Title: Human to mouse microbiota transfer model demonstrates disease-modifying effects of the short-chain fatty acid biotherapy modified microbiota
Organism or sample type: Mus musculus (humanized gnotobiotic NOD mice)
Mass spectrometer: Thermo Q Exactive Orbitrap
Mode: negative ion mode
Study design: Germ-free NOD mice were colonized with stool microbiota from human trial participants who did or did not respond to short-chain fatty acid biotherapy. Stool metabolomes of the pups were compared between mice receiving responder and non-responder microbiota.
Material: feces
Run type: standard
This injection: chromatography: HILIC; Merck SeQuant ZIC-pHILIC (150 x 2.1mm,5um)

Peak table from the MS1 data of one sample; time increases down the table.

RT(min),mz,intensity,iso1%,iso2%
16.58,532.764,4.1e4,-,-
16.58,94.992,3.8e4,-,-
16.59,118.958,4.9e4,-,-
16.61,94.971,3.9e4,-,-
16.61,468.821,3.4e4,-,-
16.61,100.992,3.1e4,-,-
16.61,94.987,2.9e4,-,-
16.61,612.794,2.9e4,-,-
16.63,148.033,4.0e4,-,-
16.63,213.002,3.1e4,-,-
16.64,336.872,3.1e4,-,-
16.64,564.767,2.9e4,-,-
16.66,133.014,1.1e5,-,-
16.66,385.826,3.0e4,-,-
16.66,130.999,2.9e4,-,-
16.67,354.875,3.8e4,-,-
16.67,495.800,2.9e4,-,-
16.67,100.997,2.9e4,-,-
16.69,280.906,8.7e4,-,-
16.69,377.838,6.0e4,-,-
16.69,152.981,5.6e4,-,-
16.69,160.936,4.1e4,-,-
16.69,115.004,3.9e4,-,-
16.69,336.889,3.5e4,-,-
16.69,181.959,3.4e4,-,-
16.69,334.879,3.1e4,-,-
16.71,331.871,3.0e4,-,-
16.72,111.009,4.6e4,-,-
16.72,395.853,3.8e4,-,-
16.72,162.948,3.7e4,-,-
16.72,684.738,3.6e4,-,-
16.74,656.741,3.7e4,-,-
16.74,267.908,3.5e4,-,-
16.74,293.013,3.5e4,-,-
16.74,214.934,3.0e4,-,-
16.75,289.886,3.2e4,-,-
16.75,188.966,2.9e4,-,-
16.75,631.753,2.9e4,-,-
16.77,87.009,6.2e4,-,-
16.77,620.757,4.2e4,-,-
16.77,568.774,3.1e4,-,-
16.79,628.748,3.3e4,-,-
16.80,248.413,3.6e4,-,-
16.80,658.724,3.4e4,-,-
16.80,553.795,3.2e4,-,-
16.80,192.973,3.0e4,-,-
16.82,505.793,6.0e4,-,-
16.82,684.735,4.0e4,-,-
16.83,100.997,3.6e4,-,-
16.83,94.973,3.3e4,-,-
16.85,489.819,4.6e4,-,-
16.85,239.930,3.9e4,-,-
16.85,561.782,3.1e4,-,-
16.85,605.742,3.0e4,-,-
16.87,293.865,5.7e4,-,-
16.87,409.828,2.9e4,-,-
16.87,695.732,2.9e4,-,-
16.87,484.799,2.9e4,-,-
16.90,378.830,4.2e4,-,-
16.90,100.992,3.1e4,-,-
16.91,357.843,6.4e4,-,-
16.91,611.756,4.4e4,-,-
16.91,473.805,3.5e4,-,-
16.91,407.816,3.4e4,-,-
16.91,301.894,3.1e4,-,-
16.93,616.737,4.7e4,-,-
16.93,570.783,3.5e4,-,-
16.93,562.796,2.8e4,-,-
16.95,304.860,8.1e4,-,-
16.95,342.369,3.4e4,-,-
16.95,340.873,2.9e4,-,-
16.96,589.767,4.0e4,-,-
16.96,179.056,3.6e4,-,-
16.96,541.762,3.1e4,-,-
16.98,594.746,3.3e4,-,-
16.98,178.815,2.9e4,-,-
16.99,320.896,3.9e4,-,-
16.99,568.772,3.2e4,-,-
16.99,784.683,2.9e4,-,-
16.99,423.832,2.9e4,-,-
17.01,550.784,5.2e4,-,-
17.01,544.771,5.2e4,-,-
17.01,480.794,4.5e4,-,-
17.01,564.767,4.0e4,-,-
17.01,692.721,3.2e4,-,-
17.03,603.768,3.5e4,-,-
17.03,513.780,3.4e4,-,-
17.03,100.978,3.3e4,-,-
17.03,307.870,3.0e4,-,-
17.04,346.847,1.2e5,-,-
17.04,684.736,3.1e4,-,-
17.06,537.287,3.5e4,-,-
17.06,94.991,3.1e4,-,-
17.07,263.888,6.8e4,-,-
17.07,254.926,3.6e4,-,-
17.07,460.799,3.6e4,-,-
17.07,559.786,3.5e4,-,-
17.07,161.046,3.0e4,-,-
17.09,366.843,1.3e5,-,-
17.09,427.813,4.7e4,-,-
